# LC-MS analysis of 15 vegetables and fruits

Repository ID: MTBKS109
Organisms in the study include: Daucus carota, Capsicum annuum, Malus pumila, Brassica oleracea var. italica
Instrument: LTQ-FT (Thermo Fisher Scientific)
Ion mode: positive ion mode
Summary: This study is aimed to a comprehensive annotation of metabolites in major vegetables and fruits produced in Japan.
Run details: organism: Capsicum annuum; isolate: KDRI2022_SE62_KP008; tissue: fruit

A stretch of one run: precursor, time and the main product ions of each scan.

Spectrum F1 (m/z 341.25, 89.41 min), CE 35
108.93,2
122.97,2
301.36,3
307.31,4
324.60,5
325.31,100

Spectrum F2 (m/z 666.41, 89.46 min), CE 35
246.84,2
331.11,5
349.16,3
385.24,100
460.24,2
599.42,2
609.55,11
631.04,7
647.74,13
648.38,13
649.40,7

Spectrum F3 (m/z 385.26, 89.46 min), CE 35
120.98,4
126.90,40
134.96,6
144.86,52
147.06,3
149.04,6
165.10,3
181.13,5
201.03,4
203.28,5
205.09,35
215.17,4
220.99,12
223.15,68
235.26,3
237.25,3
239.03,3
241.13,33
247.09,3
253.10,3
254.93,3
257.21,3
277.29,6
285.18,4
291.20,7
295.21,5
301.18,7
303.19,12
311.18,7
313.25,26
319.21,31
325.25,6
331.28,100
339.33,4
349.30,26
367.14,66

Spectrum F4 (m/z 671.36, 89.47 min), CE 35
287.15,4
407.24,100
425.38,6
652.57,2
653.35,2

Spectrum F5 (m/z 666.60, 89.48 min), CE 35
222.87,3
246.95,3
287.14,3
319.11,2
331.20,5
385.18,100
554.41,2
610.38,4
630.88,6
648.10,5
649.47,2

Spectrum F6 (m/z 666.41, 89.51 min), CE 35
223.23,4
247.06,4
278.39,2
303.06,3
318.99,4
331.37,3
385.24,100
399.26,7
553.18,4
554.52,6
609.34,7
630.07,5
631.03,7
634.64,3
647.77,4
648.50,15

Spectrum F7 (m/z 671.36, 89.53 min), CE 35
287.09,5
407.33,100
421.21,3
425.32,7
653.36,4

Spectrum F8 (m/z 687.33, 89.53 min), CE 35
200.44,7
293.40,20
305.22,11
325.28,10
326.96,18
341.07,47
342.26,10
343.16,7
360.45,10
371.27,7
384.37,8
387.00,7
395.15,9
418.08,7
423.18,23
424.61,7
430.28,47
431.29,28
432.03,25
515.63,7
523.55,14
565.62,23
583.26,7
613.33,22
625.95,17
627.14,18
629.51,24
638.34,7
642.49,20
643.97,12
645.12,13
655.75,7
664.48,11
668.65,100
669.67,52
670.50,11

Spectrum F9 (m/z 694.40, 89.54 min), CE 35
209.15,2
247.09,6
305.24,4
317.36,9
327.06,2
335.06,5
353.38,3
377.18,3
395.06,3
413.00,58
427.22,4
514.35,4
591.02,2
607.50,6
649.23,4
658.99,4
663.26,100
675.49,3
676.85,6

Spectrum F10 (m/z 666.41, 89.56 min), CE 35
247.03,7
331.26,5
385.21,100
399.16,4
553.40,8
608.78,4
609.47,7
610.36,3
631.10,5
648.10,12
649.47,4

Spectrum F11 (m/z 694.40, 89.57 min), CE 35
247.09,14
259.40,3
281.00,3
289.13,2
299.21,3
305.31,5
317.29,17
331.07,2
335.25,12
353.39,3
413.14,98
427.17,11
467.38,2
514.61,2
518.49,2
561.46,2
576.18,4
607.30,12
659.17,18
663.39,100
676.35,2

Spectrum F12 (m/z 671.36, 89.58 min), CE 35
287.06,6
407.28,100
421.36,4
425.30,6

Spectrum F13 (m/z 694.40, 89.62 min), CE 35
209.28,3
247.08,8
299.29,3
305.37,7
317.27,18
335.22,8
394.66,4
412.99,100
607.27,3
659.00,15
663.27,68
675.77,5

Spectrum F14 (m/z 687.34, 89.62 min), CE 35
236.78,34
333.01,39
340.92,36
343.81,47
350.31,33
357.05,36
358.14,29
361.12,33
375.49,46
406.33,36
423.21,73
431.04,54
431.99,40
438.41,55
444.11,34
463.68,24
467.47,25
480.95,31
482.20,62
525.11,26
557.54,29
594.21,38
610.23,50
611.68,39
619.25,25
627.06,77
629.73,39
637.42,28
642.29,32
650.37,40
651.26,45
652.67,54
655.00,33
668.45,48
669.13,100
670.01,63

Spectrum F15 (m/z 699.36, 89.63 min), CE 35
291.20,3
363.23,3
435.29,52
436.36,4
449.38,2
453.31,100
454.20,10
467.30,3
473.23,2
639.42,3
680.84,3

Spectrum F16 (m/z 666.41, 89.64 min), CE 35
192.08,10
247.20,7
287.06,41
288.16,4
309.33,4
315.35,6
331.26,6
332.36,4
349.02,12
350.27,5
353.46,4
363.35,4
367.13,9
370.91,8
377.13,5
379.26,6
385.16,86
386.20,100
397.27,9
398.22,7
406.21,5
412.10,7
417.95,5
439.47,4
493.61,6
522.55,5
535.32,34
547.61,10
554.43,6
555.22,7
567.81,5
581.24,4
582.13,4
631.92,21
649.09,30
649.70,15

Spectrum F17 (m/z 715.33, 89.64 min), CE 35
263.15,16
286.35,12
289.18,9
303.33,12
321.46,8
339.28,33
347.30,13
389.38,14
395.41,22
431.11,21
434.65,22
438.56,22
455.91,13
459.44,9
502.49,14
567.34,11
576.64,17
582.83,9
591.22,12
601.29,26
609.53,29
610.96,100
616.89,8
619.27,9
633.29,16
647.40,17
651.42,17
657.09,24
664.58,9
665.26,9
668.21,11
669.27,9
679.34,31
682.20,14
696.98,100
699.13,13

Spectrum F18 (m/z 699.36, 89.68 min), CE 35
269.00,2
287.22,5
363.22,3
435.26,57
436.29,4
453.35,100
454.32,8
680.50,3

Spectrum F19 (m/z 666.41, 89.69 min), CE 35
197.36,5
230.11,2
247.04,10
269.82,3
278.31,2
287.16,26
293.33,4
314.54,4
319.26,4
329.23,5
332.19,7
344.97,5
350.45,5
361.33,6
367.85,3
375.38,3
385.23,100
386.17,85
481.44,7
522.21,3
535.12,23
549.30,3
551.37,6
579.54,4
580.96,6
582.22,2
590.51,2
593.20,4
593.94,3
604.18,5
607.28,6
610.81,9
632.18,11
635.37,7
648.69,5
649.43,25

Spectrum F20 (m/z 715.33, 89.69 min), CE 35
252.90,29
269.08,25
283.33,19
312.90,45
317.49,47
323.41,28
341.56,23
353.43,30
413.25,22
423.13,26
427.04,26
435.36,20
441.30,36
442.31,21
449.21,27
459.37,39
469.20,31
477.04,49
531.34,22
539.36,55
558.43,65
567.47,48
581.20,44
594.20,26
595.36,100
598.42,37
606.49,45
641.55,51
647.29,22
650.17,30
668.91,75
670.90,42
680.88,89
682.54,37
696.49,80
697.64,91

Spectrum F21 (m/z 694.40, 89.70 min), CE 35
197.00,2
239.43,2
247.10,6
259.40,2
262.08,2
287.09,4
289.35,3
296.32,3
299.40,3
305.22,5
306.41,3
317.18,18
318.25,13
335.13,5
336.29,4
369.51,3
385.27,5
413.11,64
414.20,61
465.39,2
549.38,3
566.72,2
583.36,2
592.37,2
607.44,6
608.38,9
624.94,5
635.37,5
658.67,3
660.02,11
660.84,3
663.25,100
664.41,61
676.52,6
677.43,4
678.03,4

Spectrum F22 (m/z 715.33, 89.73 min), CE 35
271.25,17
309.32,33
313.23,20
339.10,23
349.29,24
355.06,15
369.08,19
381.03,21
386.32,26
411.25,39
414.77,25
423.07,21
441.35,24
445.53,17
455.19,14
475.05,19
480.39,24
509.79,29
525.61,16
533.72,23
540.29,17
569.09,25
575.59,21
605.20,21
610.40,14
625.63,37
626.63,18
655.55,23
660.57,15
661.23,26
673.50,14
678.99,38
679.61,18
696.48,68
697.48,100
698.90,28

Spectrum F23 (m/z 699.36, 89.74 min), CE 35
286.97,4
363.28,3
393.16,3
435.25,48
436.25,2
453.26,100
454.33,7
680.71,3

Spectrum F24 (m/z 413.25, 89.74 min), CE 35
126.92,10
135.00,3
138.91,8
149.06,3
168.90,7
171.00,2
186.96,6
189.05,4
191.20,5
205.15,5
207.16,8
209.10,24
227.14,4
247.15,2
249.14,3
251.21,3
253.19,2
257.01,3
259.22,3
261.08,2
263.25,5
269.36,4
277.19,13
287.32,7
289.23,11
299.17,20
301.16,2
305.19,53
317.17,100
335.31,47
353.25,17
376.56,5
377.24,14
394.62,21
395.32,39

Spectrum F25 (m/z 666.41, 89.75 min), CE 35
188.31,4
203.87,3
224.33,3
277.27,3
287.12,29
293.07,6
305.16,4
309.17,5
327.15,3
331.26,6
332.29,4
337.09,4
385.13,69
386.08,100
387.42,5
400.18,5
406.91,3
445.35,4
448.88,3
476.70,3
505.13,3
506.03,5
519.20,3
531.34,3
534.95,5
565.36,3
581.45,3
592.39,3
607.63,5
609.75,5
610.38,4
631.54,6
632.25,6
635.45,3
648.80,3
649.48,25

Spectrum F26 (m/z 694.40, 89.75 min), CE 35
246.86,5
289.46,3
299.45,3
306.10,6
317.29,20
336.13,5
341.37,3
391.35,4
394.71,2
396.58,2
413.04,79
414.07,56
489.29,3
520.10,2
536.99,2
561.60,4
577.06,2
591.45,3
607.44,2
608.18,4
642.34,2
647.39,3
659.57,5
660.37,7
663.29,100
664.41,42
676.81,3
677.56,4

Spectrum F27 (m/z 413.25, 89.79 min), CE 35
123.06,2
126.92,6
138.90,4
148.95,2
168.87,4
170.97,2
186.93,17
189.13,6
191.20,6
207.11,7
209.12,21
227.10,4
251.17,4
259.21,3
261.08,3
263.16,3
271.20,3
275.26,2
277.28,12
287.23,5
289.30,10
293.26,3
295.10,2
299.19,16
305.26,58
317.25,100
319.23,2
321.19,2
335.29,49
353.27,15
372.29,2
376.72,2
377.33,10
394.62,21
395.29,31

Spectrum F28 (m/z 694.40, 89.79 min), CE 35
207.05,2
289.39,3
305.25,4
317.35,16
318.28,7
336.26,7
353.43,3
377.26,3
396.12,3
413.07,77
414.14,57
423.39,2
427.17,2
427.89,2
503.19,4
607.22,5
608.34,2
659.04,5
660.00,13
663.34,100
664.25,36
676.79,2
677.73,5

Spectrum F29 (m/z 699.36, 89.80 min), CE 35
287.22,3
363.24,4
435.27,55
436.33,18
449.04,2
453.25,100
454.34,31

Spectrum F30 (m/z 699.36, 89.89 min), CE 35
287.16,4
363.20,3
435.28,50
436.23,14
453.27,100
454.37,30

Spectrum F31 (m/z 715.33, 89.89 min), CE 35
289.50,28
311.47,9
325.03,28
335.63,23
341.20,17
353.34,9
393.52,11
401.34,26
421.41,13
431.42,15
432.64,11
441.11,15
451.32,15
461.28,24
465.20,35
468.36,10
469.39,15
481.35,21
516.41,13
567.22,10
571.33,41
574.35,14
587.57,18
609.29,9
611.50,42
616.46,39
649.51,21
652.73,11
654.61,12
659.51,10
660.36,12
662.23,14
675.09,9
681.33,25
697.88,64
699.23,100

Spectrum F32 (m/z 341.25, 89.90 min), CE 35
120.95,3
135.04,3
172.96,2
247.27,2
305.20,4
323.25,100

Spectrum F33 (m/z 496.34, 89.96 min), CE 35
183.93,33
478.38,100

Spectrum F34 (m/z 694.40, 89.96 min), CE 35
246.93,5
299.19,2
305.12,6
317.26,15
335.21,9
353.23,3
377.02,2
394.79,4
413.05,100
658.79,12
663.34,48
676.15,3

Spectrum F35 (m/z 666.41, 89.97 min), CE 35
247.02,4
287.00,3
312.33,2
319.30,3
331.38,6
385.16,100
398.88,2
605.31,3
608.28,4
609.40,13
610.29,2
621.09,3
630.98,6
648.19,12

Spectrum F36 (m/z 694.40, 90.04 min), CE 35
207.24,3
215.32,2
247.06,13
251.16,3
277.34,4
289.18,3
299.19,2
305.04,4
317.24,16
335.23,8
376.92,3
394.84,3
407.19,2
412.52,8
413.13,65
427.30,3
455.12,2
607.48,2
657.80,2
658.86,6
663.42,100
676.38,9

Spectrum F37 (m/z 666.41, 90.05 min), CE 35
200.03,3
223.15,3
247.03,7
265.19,5
301.37,3
303.43,6
313.10,14
319.26,6
331.27,4
333.22,7
335.61,10
365.25,5
385.22,100
406.49,5
419.26,3
424.36,4
489.38,4
505.84,4
521.12,5
552.15,4
553.19,16
554.39,4
584.08,14
592.39,11
608.33,18
609.28,29
610.28,22
619.95,11
621.56,3
622.47,6
623.38,3
630.89,23
633.97,6
647.63,33
648.72,25
656.44,19

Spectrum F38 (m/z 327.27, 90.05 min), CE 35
142.89,3
143.96,2
213.02,3
214.15,4
228.21,4
250.12,5
282.28,6
292.19,3
310.18,100

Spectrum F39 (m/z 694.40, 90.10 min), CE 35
277.27,3
299.36,4
305.25,2
317.07,8
413.04,45
417.56,4
544.76,3
606.89,4
607.53,4
611.05,2
635.64,2
650.60,2
658.88,6
663.41,100
675.96,15
676.77,3

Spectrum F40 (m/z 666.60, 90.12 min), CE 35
196.94,4
246.97,5
265.19,3
285.24,6
287.06,22
291.49,5
303.01,5
319.30,3
325.54,7
326.64,9
331.29,10
367.16,3
385.15,100
393.14,8
401.04,3
409.34,3
419.42,3
428.60,5
490.84,7
495.24,4
518.38,6
535.09,20
550.25,5
553.32,10
554.22,14
577.23,4
606.31,3
609.87,27
610.61,3
616.54,8
617.50,4
620.35,5
630.65,3
631.37,3
634.64,4
648.44,42
